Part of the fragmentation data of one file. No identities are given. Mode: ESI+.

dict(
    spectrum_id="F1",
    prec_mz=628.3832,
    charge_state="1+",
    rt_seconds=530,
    mass=np.array([101.060, 102.071, 105.070, 105.072, 105.074, 147.082, 147.103, 226.152, 256.823, 435.282, 507.299, 611.353, 611.357, 611.361, 612.416, 628.385, 628.389, 628.393]),
    RelativeIntensity=np.array([15, 18, 47, 100, 26, 19, 14, 20, 20, 16, 17, 17, 30, 17, 22, 48, 20, 28])
)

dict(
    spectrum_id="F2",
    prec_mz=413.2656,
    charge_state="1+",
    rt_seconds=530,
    mass=np.array([117.071, 132.081, 132.083, 132.084, 136.923, 160.077, 160.081, 178.088, 178.092, 262.148, 294.170, 294.173, 308.153, 322.165, 322.168, 322.170, 333.140, 371.167]),
    RelativeIntensity=np.array([26, 40, 91, 37, 46, 21, 21, 56, 21, 26, 65, 67, 21, 44, 100, 72, 34, 27])
)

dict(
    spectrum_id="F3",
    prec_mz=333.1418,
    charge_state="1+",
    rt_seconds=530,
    mass=np.array([96.875]),
    RelativeIntensity=np.array([100])
)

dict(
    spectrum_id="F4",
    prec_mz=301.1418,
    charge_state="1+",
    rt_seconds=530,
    mass=np.array([301.141, 301.144, 301.147, 301.254]),
    RelativeIntensity=np.array([63, 100, 49, 35])
)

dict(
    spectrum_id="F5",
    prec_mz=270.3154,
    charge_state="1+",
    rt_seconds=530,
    mass=np.array([102.130, 128.148, 186.224, 186.230, 270.317, 270.319]),
    RelativeIntensity=np.array([3, 2, 7, 1, 54, 100])
)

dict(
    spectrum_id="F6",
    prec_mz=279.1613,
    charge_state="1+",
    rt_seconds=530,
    mass=np.array([96.090, 96.096, 121.029, 121.031, 121.033, 121.040, 149.022, 149.024, 149.026, 187.150]),
    RelativeIntensity=np.array([26, 25, 44, 24, 25, 29, 39, 100, 54, 11])
)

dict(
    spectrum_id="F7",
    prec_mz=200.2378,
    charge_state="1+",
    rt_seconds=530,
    mass=np.array([116.144, 116.146, 116.147, 117.149, 200.238, 200.241]),
    RelativeIntensity=np.array([17, 4, 7, 4, 85, 100])
)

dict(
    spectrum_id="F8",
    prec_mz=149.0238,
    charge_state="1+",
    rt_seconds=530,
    mass=np.array([121.029, 121.031, 121.033, 149.022, 149.026]),
    RelativeIntensity=np.array([100, 20, 16, 61, 94])
)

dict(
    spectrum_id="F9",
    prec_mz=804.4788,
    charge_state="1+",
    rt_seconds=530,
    mass=np.array([102.068, 102.074, 105.070, 105.072, 105.074, 106.075, 129.099, 133.087, 133.089, 138.099, 175.099, 307.196, 441.775, 500.337, 521.846, 538.356, 646.916, 804.482]),
    RelativeIntensity=np.array([19, 19, 18, 100, 41, 20, 17, 48, 74, 23, 35, 17, 22, 19, 18, 20, 21, 23])
)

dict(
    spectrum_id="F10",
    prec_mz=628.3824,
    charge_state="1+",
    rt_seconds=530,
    mass=np.array([102.068, 102.069, 102.071, 177.115, 270.181, 301.945, 312.169, 318.824, 356.748, 358.245, 358.987, 359.979, 377.235, 392.243, 402.769, 405.023, 582.178, 628.389]),
    RelativeIntensity=np.array([62, 84, 46, 60, 45, 52, 47, 51, 45, 46, 50, 47, 45, 45, 50, 60, 44, 100])
)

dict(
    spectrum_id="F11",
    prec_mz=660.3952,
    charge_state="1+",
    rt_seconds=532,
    mass=np.array([313.222, 317.175, 317.178, 317.181, 339.160, 344.225, 344.228, 344.231, 349.166, 349.181, 349.183, 349.186, 349.192, 349.198, 350.185, 363.191, 370.202, 645.321]),
    RelativeIntensity=np.array([12, 33, 22, 13, 14, 22, 100, 13, 14, 22, 49, 57, 12, 14, 27, 14, 17, 18])
)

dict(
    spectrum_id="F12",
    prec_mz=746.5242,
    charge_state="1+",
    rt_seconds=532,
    mass=np.array([95.085, 95.088, 117.093, 133.087, 133.089, 139.076, 227.201, 227.204, 227.206, 228.208, 287.190, 339.236, 731.397, 731.512, 746.522, 746.526, 746.530, 746.535]),
    RelativeIntensity=np.array([6, 6, 9, 14, 7, 8, 36, 6, 34, 7, 10, 15, 7, 6, 34, 100, 30, 62])
)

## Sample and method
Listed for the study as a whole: Penicillium atramentosum, Vibrio cholerae O1 biovar El Tor
MS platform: timsTOF fleX
Preparation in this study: LC-TIMS-MS/MS and MALDI-TIMS-qTOF imaging on a timsTOF fleX; samples at 1 mg/mL in methanol.
Method: timsTOF fleX
Data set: TIMSCONVERT Raw Data LC-TIMS-MS/MS MALDI-TIMS-qTOF-DD MAALDI-TIMS-qTOF-IMS
Accession: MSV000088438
